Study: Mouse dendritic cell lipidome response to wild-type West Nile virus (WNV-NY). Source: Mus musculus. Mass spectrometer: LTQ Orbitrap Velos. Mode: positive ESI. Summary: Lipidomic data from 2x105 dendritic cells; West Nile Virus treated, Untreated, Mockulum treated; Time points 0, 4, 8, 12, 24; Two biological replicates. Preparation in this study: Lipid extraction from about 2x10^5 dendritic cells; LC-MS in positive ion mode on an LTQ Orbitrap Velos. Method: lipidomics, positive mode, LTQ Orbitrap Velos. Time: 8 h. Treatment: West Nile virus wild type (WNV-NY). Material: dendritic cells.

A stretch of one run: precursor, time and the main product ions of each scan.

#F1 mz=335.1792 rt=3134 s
{"mzs": [335.181, 281.096, 279.074, 277.132, 271.165, 243.116, 223.019, 215.181, 213.119, 204.983],
 "intensities": [13.9, 6.9, 100.0, 6.8, 38.7, 36.2, 21.7, 6.6, 8.8, 3.7]}

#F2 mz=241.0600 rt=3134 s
{"mzs": [223.009, 211.088, 185.159, 159.176, 147.006, 143.141],
 "intensities": [100.0, 5.3, 2.1, 6.2, 12.9, 11.1]}

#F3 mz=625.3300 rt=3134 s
{"mzs": [625.328, 437.168, 436.165, 435.163, 434.160, 380.102, 379.100, 247.003, 148.121, 147.118],
 "intensities": [100.0, 7.1, 15.2, 12.0, 4.1, 1.3, 1.6, 1.3, 2.0, 1.6]}

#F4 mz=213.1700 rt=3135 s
{"mzs": [198.142, 198.105, 171.118, 157.102],
 "intensities": [42.1, 26.7, 31.1, 100.0]}

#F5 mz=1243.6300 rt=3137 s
{"mzs": [623.364, 622.366, 621.469, 566.369, 511.155, 509.224, 278.757],
 "intensities": [67.4, 100.0, 78.2, 3.6, 4.6, 2.4, 3.3]}

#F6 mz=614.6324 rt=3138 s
{"mzs": [605.910, 597.423, 593.427, 558.386, 432.021, 414.407, 359.144, 358.405, 357.069, 328.651],
 "intensities": [48.4, 77.1, 17.4, 100.0, 12.6, 12.7, 21.8, 14.6, 29.8, 18.1]}

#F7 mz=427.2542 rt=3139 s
{"mzs": [427.255, 297.066, 281.071, 279.092, 265.076, 263.061, 229.003, 213.008, 210.992, 197.013],
 "intensities": [100.0, 7.7, 14.4, 12.0, 18.6, 7.6, 20.9, 9.0, 8.6, 9.1]}

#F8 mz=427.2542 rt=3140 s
{"mzs": [345.170, 343.206, 329.127, 279.095, 263.081, 261.093, 247.082, 195.005, 179.011, 164.962],
 "intensities": [9.0, 4.8, 98.6, 5.8, 9.9, 100.0, 97.7, 8.1, 68.4, 7.2]}

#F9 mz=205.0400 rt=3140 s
{"mzs": [205.043, 187.032, 177.048, 169.077, 159.082, 158.074, 157.066, 142.079, 141.071],
 "intensities": [100.0, 15.5, 0.8, 3.2, 1.1, 1.8, 0.6, 5.8, 5.1]}

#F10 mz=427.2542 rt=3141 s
{"mzs": [347.163, 345.117, 329.078, 276.975, 263.028, 261.019, 247.021, 194.951, 178.963, 164.968],
 "intensities": [5.1, 6.4, 91.0, 4.6, 10.0, 92.4, 100.0, 10.1, 64.8, 5.5]}

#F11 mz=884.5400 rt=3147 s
{"mzs": [867.655, 866.860, 849.584, 829.427, 828.593, 759.052, 693.220, 629.612, 588.493, 529.480],
 "intensities": [33.9, 98.4, 58.8, 37.2, 79.9, 45.1, 100.0, 36.1, 48.3, 32.9]}

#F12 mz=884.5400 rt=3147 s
{"mzs": [866.647, 810.773, 751.956, 741.788, 644.393, 624.663, 623.525, 620.475, 604.525, 592.517],
 "intensities": [91.7, 57.1, 80.2, 57.5, 100.0, 96.9, 57.5, 62.6, 67.7, 51.1]}

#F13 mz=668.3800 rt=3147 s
{"mzs": [623.322, 622.318, 567.258, 566.256, 511.195, 510.193, 337.185, 336.183, 335.179, 280.119],
 "intensities": [100.0, 12.1, 15.5, 5.8, 14.9, 9.3, 2.7, 4.2, 2.9, 2.5]}

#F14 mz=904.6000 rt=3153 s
{"mzs": [887.743, 886.701, 813.566, 799.644, 771.606, 770.467, 701.493, 645.397, 644.568, 553.482],
 "intensities": [27.5, 17.6, 18.3, 18.9, 100.0, 19.3, 21.2, 19.8, 34.2, 57.8]}

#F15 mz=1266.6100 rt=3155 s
{"mzs": [647.121, 646.410, 645.336, 644.319, 643.404],
 "intensities": [2.5, 30.7, 100.0, 94.1, 35.7]}

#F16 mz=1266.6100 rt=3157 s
{"mzs": [646.335, 645.376, 644.368, 643.447],
 "intensities": [38.8, 88.5, 100.0, 54.5]}

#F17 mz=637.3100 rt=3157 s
{"mzs": [637.310, 581.248, 525.184, 393.089],
 "intensities": [39.3, 100.0, 18.2, 6.3]}

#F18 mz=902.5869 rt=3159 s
{"mzs": [870.550, 857.626, 848.657, 621.475, 603.649, 574.229, 550.429, 547.517, 311.327, 241.276],
 "intensities": [32.2, 100.0, 16.2, 39.7, 19.8, 14.8, 33.0, 15.2, 16.7, 13.8]}

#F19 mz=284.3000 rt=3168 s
{"mzs": [284.296, 267.233, 266.316, 256.320, 249.237, 224.231, 214.202, 200.194, 199.160, 126.132],
 "intensities": [100.0, 52.2, 18.7, 4.0, 26.4, 2.2, 2.4, 2.4, 2.5, 3.1]}

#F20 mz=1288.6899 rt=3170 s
{"mzs": [1253.782, 1203.352, 1200.881, 990.625, 723.664, 685.360, 684.353, 683.324, 668.289, 667.285],
 "intensities": [20.1, 7.6, 8.8, 7.1, 9.7, 17.0, 100.0, 98.1, 48.2, 55.1]}

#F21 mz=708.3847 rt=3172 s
{"mzs": [663.462, 621.315, 607.394, 551.330, 509.188, 495.271, 335.179, 186.079, 185.078, 184.075],
 "intensities": [4.5, 37.8, 12.8, 13.9, 11.0, 7.0, 4.2, 10.2, 25.3, 100.0]}

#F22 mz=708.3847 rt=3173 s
{"mzs": [690.651, 667.254, 663.552, 622.378, 621.382, 185.165, 184.157],
 "intensities": [3.3, 5.9, 48.7, 2.2, 100.0, 2.5, 8.7]}

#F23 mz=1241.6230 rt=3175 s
{"mzs": [1223.725, 1205.746, 1184.664, 1106.952, 860.560, 822.766, 778.540, 622.427, 621.421, 433.111],
 "intensities": [15.2, 17.2, 18.7, 16.5, 8.7, 7.3, 13.5, 12.4, 100.0, 5.9]}

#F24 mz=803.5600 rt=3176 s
{"mzs": [786.487, 785.536, 747.508, 730.515, 729.599, 221.095, 220.108, 219.112, 204.055, 203.055],
 "intensities": [57.4, 21.6, 13.7, 15.5, 8.1, 22.8, 87.0, 100.0, 5.1, 10.8]}

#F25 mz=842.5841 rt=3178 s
{"mzs": [744.584, 624.368, 589.452, 570.537, 521.343, 263.199, 259.170, 219.174, 184.075, 123.162],
 "intensities": [5.5, 8.1, 5.8, 5.5, 4.8, 4.7, 7.0, 6.9, 100.0, 5.2]}

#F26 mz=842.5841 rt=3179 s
{"mzs": [842.586, 824.744, 787.085, 783.599, 757.510, 657.669, 625.482, 624.465, 601.358, 406.333],
 "intensities": [100.0, 48.5, 19.6, 16.2, 30.0, 21.0, 13.8, 32.8, 15.5, 17.8]}

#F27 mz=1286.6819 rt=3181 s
{"mzs": [1269.034, 1251.720, 1238.819, 1212.589, 1201.856, 1198.766, 1089.707, 683.429, 667.414, 411.281],
 "intensities": [11.6, 4.4, 28.2, 6.4, 5.4, 8.8, 11.5, 100.0, 12.4, 10.2]}

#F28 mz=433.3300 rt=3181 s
{"mzs": [377.094, 321.031, 279.117, 244.999, 210.952, 208.956, 189.166, 149.024, 147.118, 98.985],
 "intensities": [100.0, 36.8, 11.9, 59.5, 9.0, 6.4, 7.2, 43.7, 22.9, 33.8]}

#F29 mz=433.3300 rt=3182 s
{"mzs": [377.074, 320.958, 307.141, 293.089, 289.121, 279.070, 275.128, 141.107, 127.129, 85.092],
 "intensities": [100.0, 17.8, 9.7, 15.9, 8.9, 10.0, 11.5, 11.0, 11.6, 8.0]}

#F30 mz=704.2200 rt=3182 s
{"mzs": [686.710, 685.694, 669.113, 563.564, 185.016, 183.981],
 "intensities": [13.8, 3.1, 5.3, 5.5, 11.2, 100.0]}
